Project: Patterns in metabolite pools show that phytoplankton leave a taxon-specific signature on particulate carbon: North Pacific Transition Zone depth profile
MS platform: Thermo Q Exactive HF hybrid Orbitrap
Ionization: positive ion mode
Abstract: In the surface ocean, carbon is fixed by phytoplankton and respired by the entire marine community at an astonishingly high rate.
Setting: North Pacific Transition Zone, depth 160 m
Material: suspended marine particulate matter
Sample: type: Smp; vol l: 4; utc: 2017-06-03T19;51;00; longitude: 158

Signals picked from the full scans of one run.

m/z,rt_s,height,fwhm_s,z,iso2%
60.064,1224,4.7e4,76,-,-
123.393,1224,4.4e4,13,-,-
247.166,1224,3.4e4,17,-,-
115.060,1225,6.5e4,9,-,-
216.005,1225,4.7e4,13,-,-
185.032,1225,4.3e4,51,-,-
498.951,1226,1.3e5,313,-,-
95.049,1226,4.4e4,22,-,-
711.881,1226,4.2e4,14,-,-
582.920,1226,4.1e4,14,-,-
85.085,1226,3.4e4,18,-,-
139.028,1227,5.5e4,10,-,-
187.144,1228,3.9e4,21,-,-
499.951,1230,8.2e4,225,-,-
123.112,1230,4.1e4,11,-,-
126.077,1230,3.6e4,13,-,-
140.997,1230,3.6e4,71,-,-
627.911,1230,4.4e4,225,-,-
412.947,1230,4.1e4,5,-,-
410.971,1230,3.4e4,41,-,-
651.881,1231,4.8e4,19,-,-
74.033,1231,4.3e4,50,-,-
141.001,1231,3.6e4,41,-,-
201.021,1232,4.5e4,36,-,-
167.093,1232,4.3e4,72,-,-
453.974,1232,4.0e4,47,-,-
817.820,1232,3.9e4,9,-,-
202.039,1233,1.2e5,266,-,-
115.060,1233,6.2e4,7,-,-
199.180,1233,4.2e4,66,-,-
153.077,1233,4.0e4,21,-,-
396.005,1234,7.1e4,41,-,-
164.178,1234,3.7e4,9,-,-
399.969,1235,4.7e4,47,-,-
142.064,1235,3.8e4,60,-,-
249.185,1237,3.8e4,36,-,-
148.087,1237,3.8e4,25,-,-
309.991,1237,3.7e4,16,-,-
731.852,1238,3.5e4,5,-,-
172.133,1239,5.7e4,13,-,-
280.002,1239,5.5e4,114,-,-
194.059,1240,1.6e5,395,-,-
193.063,1240,1.2e5,50,-,-
139.028,1240,6.4e4,5,-,-
74.034,1240,3.6e4,8,-,-
354.939,1242,4.5e4,25,-,-
712.879,1242,4.5e4,26,-,-
120.033,1242,3.6e4,56,-,-
394.007,1243,1.3e5,377,-,-
501.949,1243,4.4e4,82,-,-
223.021,1243,3.5e4,41,-,-
156.077,1244,4.4e4,34,-,-
126.077,1244,3.4e4,5,-,-
148.097,1245,3.7e4,51,-,-
441.992,1245,3.5e4,6,-,-
331.962,1246,3.9e4,143,-,-
142.064,1246,3.7e4,10,-,-
99.056,1247,1.8e5,14,-,-
115.060,1247,8.3e4,4,-,-
95.049,1247,4.5e4,6,-,-
247.166,1247,3.6e4,24,-,-
710.880,1248,4.9e4,56,-,-
649.883,1248,8.4e4,94,-,-
106.038,1249,6.9e4,177,-,-
95.049,1249,5.7e4,11,-,-
481.941,1249,3.5e4,6,-,-
454.960,1250,7.6e4,65,-,-
177.055,1250,4.4e4,36,-,-
232.119,1250,3.9e4,53,-,-
504.913,1250,3.9e4,68,-,-
629.909,1250,3.7e4,34,-,-
650.883,1251,5.5e4,17,-,-
148.087,1252,3.5e4,10,-,-
480.940,1253,5.0e4,165,-,-
603.893,1253,5.0e4,86,-,-
222.057,1253,4.3e4,16,-,-
91.095,1253,3.7e4,41,-,-
647.884,1254,9.6e4,86,-,-
181.051,1254,8.0e4,40,-,-
74.531,1256,5.1e4,59,-,-
123.393,1256,4.8e4,27,-,-
163.098,1256,3.4e4,64,-,-
111.039,1258,4.5e4,58,-,-
412.948,1259,3.9e4,8,-,-
85.051,1260,6.3e4,61,-,-
195.121,1260,4.2e4,55,-,-
733.852,1261,4.9e4,38,-,-
123.964,1261,4.8e4,95,-,-
227.533,1262,4.8e4,42,-,-
230.140,1262,3.6e4,48,-,-
141.091,1262,3.4e4,30,-,-
313.143,1263,4.2e4,28,-,-
214.099,1264,5.1e4,20,-,-
206.077,1264,3.6e4,9,-,-
102.055,1265,3.7e4,13,-,-
817.821,1266,3.6e4,8,-,-
195.088,1266,3.6e4,34,-,-
144.102,1266,3.5e4,31,-,-
98.060,1266,4.1e4,5,-,-
130.159,1267,1.0e5,55,-,-
350.017,1267,8.8e4,10,-,-
227.024,1267,5.0e4,180,-,-
339.345,1267,4.1e4,15,-,-
132.965,1268,2.3e5,298,-,-
203.036,1268,8.5e4,56,-,-
148.097,1268,3.5e4,7,-,-
104.082,1269,6.5e4,29,-,-
496.917,1269,5.3e4,56,-,-
732.857,1269,4.5e4,6,-,-
216.005,1269,4.0e4,44,-,-
119.084,1269,3.9e4,47,-,-
153.077,1269,3.8e4,27,-,-
95.049,1270,4.8e4,22,-,-
120.091,1270,4.2e4,33,-,-
104.107,1270,3.5e4,92,-,-
648.885,1272,6.8e4,99,-,-
731.853,1272,3.8e4,12,-,-
115.059,1273,8.9e4,15,-,-
139.028,1273,7.0e4,17,-,-
503.912,1274,8.1e4,83,-,-
225.038,1274,6.8e4,133,-,-
327.001,1275,5.4e4,29,-,-
189.062,1275,4.7e4,8,-,-
501.914,1276,1.2e5,261,-,-
710.879,1276,4.2e4,47,-,-
148.087,1276,3.9e4,30,-,-
199.992,1276,3.5e4,22,-,-
416.978,1277,9.2e4,179,-,-
115.060,1277,7.9e4,8,-,-
356.279,1277,4.6e4,69,-,-
257.149,1277,4.5e4,15,-,-
605.892,1278,4.9e4,120,-,-
148.097,1278,4.1e4,25,-,-
151.097,1278,4.0e4,14,-,-
482.938,1278,3.9e4,23,-,-
308.990,1281,8.8e4,26,-,-
173.992,1281,6.0e4,50,-,-
95.086,1281,3.8e4,66,-,-
201.044,1282,5.0e4,111,-,-
155.107,1282,4.2e4,86,-,-
283.283,1282,4.0e4,68,-,-
153.091,1282,3.6e4,20,-,-
458.971,1283,4.6e4,108,-,-
84.912,1283,4.6e4,48,-,-
123.112,1284,3.9e4,12,-,-
105.954,1284,1.1e5,50,-,-
95.049,1284,5.7e4,34,-,-
164.178,1284,3.5e4,11,-,-
115.059,1285,1.2e5,15,-,-
627.911,1285,5.1e4,25,-,-
214.099,1285,4.3e4,5,-,-
330.965,1285,4.1e4,97,-,-
282.973,1285,4.1e4,109,-,-
352.015,1285,4.0e4,31,-,-
154.005,1286,4.3e4,6,-,-
123.393,1286,4.0e4,25,-,-
144.052,1287,9.3e4,131,-,-
817.822,1287,3.8e4,21,-,-
111.039,1288,4.9e4,28,-,-
417.980,1288,4.1e4,26,-,-
122.940,1288,3.5e4,263,-,-
122.060,1290,5.0e4,184,-,-
167.043,1290,3.5e4,13,-,-
97.001,1291,4.3e4,19,-,-
86.072,1292,4.1e4,31,-,-
239.128,1292,4.0e4,10,-,-
167.107,1292,3.9e4,9,-,-
119.069,1292,3.7e4,28,-,-
214.099,1293,5.6e4,11,-,-
310.988,1293,3.4e4,55,-,-
84.058,1294,4.1e4,44,-,-
257.149,1294,3.9e4,22,-,-
126.078,1296,3.8e4,12,-,-
160.097,1297,4.0e4,140,-,-
412.947,1297,3.5e4,6,-,-
167.050,1298,9.0e4,62,-,-
152.047,1298,8.0e4,27,-,-
201.021,1298,4.2e4,48,-,-
115.060,1299,8.2e4,22,-,-
395.008,1299,7.3e4,23,-,-
193.066,1300,4.7e4,37,-,-
501.949,1300,4.4e4,23,-,-
150.102,1300,4.1e4,16,-,-
249.185,1300,3.9e4,39,-,-
582.921,1300,3.7e4,12,-,-
482.938,1300,3.4e4,10,-,-
164.222,1300,3.4e4,41,-,-
455.961,1301,4.4e4,84,-,-
309.991,1302,3.6e4,21,-,-
733.852,1303,4.1e4,24,-,-
119.069,1303,3.6e4,13,-,-
160.097,1303,3.6e4,16,-,-
528.353,1304,5.6e4,22,-,-
604.895,1304,4.0e4,5,-,-
119.036,1305,3.9e4,95,-,-
213.093,1305,3.8e4,21,-,-
72.045,1305,3.7e4,16,-,-
185.033,1306,4.3e4,21,-,-
153.102,1307,3.6e4,22,-,-
352.014,1307,3.5e4,16,-,-
184.098,1307,3.4e4,8,-,-
120.091,1308,4.0e4,26,-,-
132.138,1309,1.0e5,337,-,-
283.282,1309,4.8e4,25,-,-
111.039,1310,4.1e4,10,-,-
214.099,1311,4.9e4,9,-,-
295.978,1312,4.3e4,7,-,-
148.097,1312,3.5e4,13,-,-
105.954,1313,1.1e5,11,-,-
279.159,1314,5.0e4,23,-,-
223.096,1314,4.1e4,25,-,-
244.024,1314,4.1e4,10,-,-
98.995,1314,3.5e4,52,-,-
181.051,1315,8.3e4,32,-,-
669.865,1315,3.5e4,10,-,-
